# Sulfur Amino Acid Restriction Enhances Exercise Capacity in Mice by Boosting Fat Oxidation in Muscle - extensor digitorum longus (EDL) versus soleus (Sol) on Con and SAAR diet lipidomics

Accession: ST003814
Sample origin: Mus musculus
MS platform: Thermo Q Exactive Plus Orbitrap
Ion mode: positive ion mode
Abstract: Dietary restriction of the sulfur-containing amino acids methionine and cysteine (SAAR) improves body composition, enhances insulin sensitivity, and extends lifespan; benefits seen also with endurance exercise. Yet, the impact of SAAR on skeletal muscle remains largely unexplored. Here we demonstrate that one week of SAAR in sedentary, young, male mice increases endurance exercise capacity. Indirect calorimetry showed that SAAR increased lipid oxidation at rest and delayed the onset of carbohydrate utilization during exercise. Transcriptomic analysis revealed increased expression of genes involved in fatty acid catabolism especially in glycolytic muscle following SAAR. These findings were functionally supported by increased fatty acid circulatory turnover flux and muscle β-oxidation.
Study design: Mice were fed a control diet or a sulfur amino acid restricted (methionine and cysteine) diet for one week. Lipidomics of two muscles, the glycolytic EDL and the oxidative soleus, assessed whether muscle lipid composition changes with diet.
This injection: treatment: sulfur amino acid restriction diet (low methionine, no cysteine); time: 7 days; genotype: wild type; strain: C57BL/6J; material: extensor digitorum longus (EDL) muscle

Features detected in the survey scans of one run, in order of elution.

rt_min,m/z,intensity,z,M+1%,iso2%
19.27,792.881,9.8e4,-,-,-
19.27,478.336,8.7e4,-,-,-
19.30,564.571,2.1e5,-,-,-
19.30,547.288,1.1e5,-,-,-
19.30,719.621,9.1e4,-,-,-
19.30,752.074,8.6e4,-,-,-
19.30,678.254,8.3e4,-,-,-
19.30,626.591,7.9e4,-,-,-
19.32,914.817,2.8e5,1,73,-
19.32,824.770,1.2e5,-,-,-
19.32,536.343,9.9e4,-,-,-
19.32,540.243,8.7e4,-,-,-
19.32,516.353,8.5e4,-,-,-
19.34,920.937,1.4e5,-,-,-
19.34,922.807,1.1e5,-,-,-
19.34,259.282,1.0e5,-,-,-
19.34,453.224,7.9e4,-,-,-
19.37,458.311,1.0e5,-,-,-
19.37,604.406,1.0e5,-,-,-
19.37,526.279,9.3e4,-,-,-
19.37,444.332,9.2e4,-,-,-
19.37,446.215,9.1e4,-,-,-
19.39,944.770,3.0e5,1,74,-
19.39,753.567,9.5e4,-,-,-
19.39,480.185,9.3e4,-,-,-
19.39,430.279,7.8e4,-,-,-
19.41,850.786,3.1e5,-,-,-
19.41,406.279,9.5e4,-,-,-
19.41,510.328,9.1e4,-,-,-
19.41,430.258,9.0e4,-,-,-
19.41,767.583,8.1e4,-,-,-
19.44,838.785,1.2e5,-,-,-
19.46,940.832,2.4e5,1,78,-
19.46,865.804,1.9e5,-,-,-
19.46,979.794,1.9e5,1,82,-
19.46,959.061,1.5e5,1,86,-
19.46,739.575,1.5e5,-,-,-
19.46,593.942,1.3e5,-,-,-
19.46,797.731,1.2e5,-,-,-
19.46,918.017,8.9e4,-,-,-
19.46,420.295,7.3e4,-,-,-
19.48,552.571,1.3e5,-,-,-
19.48,531.418,1.1e5,-,-,-
19.48,416.264,8.9e4,-,-,-
19.51,966.848,1.9e5,1,73,-
19.51,535.545,1.8e5,-,-,-
19.51,689.981,1.2e5,-,-,-
19.51,516.427,9.2e4,-,-,-
19.53,646.011,1.2e5,-,-,-
19.55,561.560,2.6e5,-,-,-
19.55,548.379,8.6e4,-,-,-
19.58,946.953,1.7e5,-,-,-
19.58,502.411,1.0e5,-,-,-
19.58,545.434,9.0e4,-,-,-
19.58,272.185,8.9e4,-,-,-
19.58,714.685,8.7e4,-,-,-
19.60,604.603,1.6e5,-,-,-
19.60,490.316,1.2e5,-,-,-
19.60,653.674,1.1e5,-,-,-
19.60,852.802,1.0e5,-,-,-
19.60,708.577,9.6e4,-,-,-
19.62,549.488,1.6e5,-,-,-
19.62,918.811,1.2e5,-,-,-
19.62,524.343,1.0e5,-,-,-
19.62,763.563,9.1e4,-,-,-
19.65,573.488,1.5e5,-,-,-
19.65,947.955,1.3e5,-,-,-
19.65,549.560,1.3e5,-,-,-
19.65,921.615,1.1e5,-,-,-
19.65,743.723,9.9e4,-,-,-
19.65,534.452,9.7e4,-,-,-
19.67,779.593,1.5e5,-,-,-
19.67,566.587,1.4e5,-,-,-
19.67,540.447,1.1e5,-,-,-
19.67,583.435,1.0e5,-,-,-
19.67,692.583,8.9e4,-,-,-
19.67,761.723,8.5e4,-,-,-
19.69,915.819,1.2e5,-,-,-
19.69,928.798,1.2e5,-,-,-
19.69,458.347,1.2e5,-,-,-
19.69,562.358,1.1e5,-,-,-
19.69,893.697,9.5e4,-,-,-
19.69,709.681,8.8e4,-,-,-
19.69,773.537,8.7e4,-,-,-
19.69,578.390,8.5e4,-,-,-
19.72,592.602,1.6e5,-,-,-
19.72,522.363,1.2e5,-,-,-
19.72,538.358,1.1e5,-,-,-
19.74,799.768,9.5e4,-,-,-
19.74,478.336,8.3e4,-,-,-
19.76,763.845,1.2e5,-,-,-
19.76,660.352,1.0e5,-,-,-
19.76,444.331,9.4e4,-,-,-
19.79,650.005,1.4e5,-,-,-
19.79,601.519,1.4e5,-,-,-
19.79,504.317,1.1e5,-,-,-
19.81,866.818,1.7e5,-,-,-
19.81,913.802,9.3e4,-,-,-
19.81,533.403,8.5e4,-,-,-
19.83,827.709,3.1e5,1,52,-
19.83,759.832,1.5e5,1,60,-
19.83,708.028,9.5e4,-,-,-
19.88,549.488,2.7e5,-,-,-
19.88,743.722,1.1e5,-,-,-
19.88,725.609,1.0e5,-,-,-
19.88,934.951,9.1e4,-,-,-
19.90,580.602,1.2e5,-,-,-
19.93,927.741,1.3e5,-,-,-
19.93,580.369,8.2e4,-,-,-
19.95,551.503,1.2e5,-,-,-
19.95,964.738,1.2e5,-,-,-
19.95,684.562,9.2e4,-,-,-
19.95,272.185,9.2e4,-,-,-
19.95,304.299,8.5e4,-,-,-
19.97,478.301,1.1e5,-,-,-
19.97,545.434,9.2e4,-,-,-
19.97,560.379,7.5e4,-,-,-
20.00,912.801,2.1e5,1,71,-
20.00,577.519,1.6e5,-,-,-
20.00,895.715,1.5e5,-,-,-
20.00,385.329,1.2e5,-,-,-
20.00,538.359,1.2e5,-,-,-
20.00,488.395,9.2e4,-,-,-
20.00,446.274,8.4e4,-,-,-
20.02,930.812,1.9e5,-,-,-
20.02,589.591,1.4e5,-,-,-
20.02,719.621,1.2e5,-,-,-
20.02,939.814,1.1e5,-,-,-
20.02,578.390,1.1e5,-,-,-
20.02,520.436,9.0e4,-,-,-
20.07,601.519,2.9e5,1,41,-
20.07,943.851,1.2e5,-,-,-
20.07,755.436,1.1e5,-,-,-
20.07,753.567,1.1e5,-,-,-
20.07,388.254,9.3e4,-,-,-
20.09,965.742,8.9e4,-,-,-
20.11,773.846,1.9e5,1,51,-
20.11,956.827,1.4e5,-,-,-
20.11,534.327,1.2e5,-,-,-
20.11,404.264,1.2e5,-,-,-
20.11,771.751,1.1e5,-,-,-
20.11,625.643,1.1e5,-,-,-
20.11,594.618,8.8e4,-,-,-
20.14,806.895,9.3e4,-,-,-
20.18,620.634,1.3e5,-,-,-
20.18,506.347,1.1e5,-,-,-
20.18,556.442,9.1e4,-,-,-
20.18,430.258,8.8e4,-,-,-
20.18,516.317,8.4e4,-,-,-
20.18,807.474,8.3e4,-,-,-
20.18,458.311,8.3e4,-,-,-
20.18,516.427,8.1e4,-,-,-
20.21,894.849,2.4e5,1,59,-
20.21,829.725,1.9e5,1,57,-
20.21,725.608,1.1e5,-,-,-
20.21,987.092,9.1e4,-,-,-
20.21,945.046,7.9e4,-,-,-
20.23,396.228,1.0e5,-,-,-
20.25,551.503,2.2e5,-,-,-
20.25,534.452,9.1e4,-,-,-
20.25,960.064,7.1e4,-,-,-
20.28,531.418,1.1e5,-,-,-
20.28,444.332,8.4e4,-,-,-
20.28,653.674,8.0e4,-,-,-
20.30,783.468,1.1e5,-,-,-
20.30,727.405,9.2e4,-,-,-
20.30,626.591,8.8e4,-,-,-
20.30,430.279,8.3e4,-,-,-
20.30,728.587,7.5e4,-,-,-
20.35,880.826,1.6e5,-,-,-
20.35,932.827,1.0e5,-,-,-
20.37,422.253,8.7e4,-,-,-
20.39,812.708,9.1e4,-,-,-
20.39,544.347,8.9e4,-,-,-
20.39,252.167,8.7e4,-,-,-
20.39,352.320,8.1e4,-,-,-
20.42,603.535,3.1e5,1,39,-
20.42,690.618,1.2e5,-,-,-
20.42,560.379,9.2e4,-,-,-
20.42,678.363,7.7e4,-,-,-
20.42,714.685,7.7e4,-,-,-
20.46,370.355,2.3e5,-,-,-
20.46,952.829,1.6e5,-,-,-
20.46,516.353,1.1e5,-,-,-
20.46,702.213,7.8e4,-,-,-
20.49,480.315,9.6e4,-,-,-
20.49,709.681,9.5e4,-,-,-
20.49,304.299,8.9e4,-,-,-
20.51,634.649,1.6e5,-,-,-
20.51,608.634,1.4e5,-,-,-
20.53,949.647,3.1e5,1,46,-
20.53,956.864,1.3e5,-,-,-
20.53,720.410,9.5e4,-,-,-
20.53,699.374,9.5e4,-,-,-
20.53,538.359,9.1e4,-,-,-
20.53,820.912,8.9e4,-,-,-
20.53,520.436,8.8e4,-,-,-
20.56,807.572,2.3e5,-,-,-
20.56,666.618,2.3e5,-,-,-
20.56,933.788,1.2e5,-,-,-
20.56,474.342,1.1e5,-,-,-
20.56,478.336,8.3e4,-,-,-
20.58,548.379,9.5e4,-,-,-
20.58,463.269,8.5e4,-,-,-
20.58,420.295,7.7e4,-,-,-
20.60,458.311,7.9e4,-,-,-
20.60,816.639,7.5e4,-,-,-
20.60,701.026,7.5e4,-,-,-
20.60,532.385,7.5e4,-,-,-
20.63,471.214,9.3e4,-,-,-
20.65,739.575,1.3e5,-,-,-
20.67,352.321,8.1e4,-,-,-
20.70,954.849,1.0e5,-,-,-
20.70,935.883,1.0e5,-,-,-
20.70,987.093,7.8e4,-,-,-
20.72,534.452,8.8e4,-,-,-
20.74,590.390,9.3e4,-,-,-
20.74,750.075,8.7e4,-,-,-
20.74,516.353,8.7e4,-,-,-
20.77,960.896,2.5e5,1,61,-
20.77,883.772,1.4e5,-,-,-
20.77,948.894,9.9e4,-,-,-
20.77,728.588,8.0e4,-,-,-
20.81,726.708,7.4e4,-,-,-
20.84,986.911,1.9e5,1,76,-
20.84,933.867,1.3e5,-,-,-
20.86,910.791,1.3e5,-,-,-
20.88,388.254,1.0e5,-,-,-
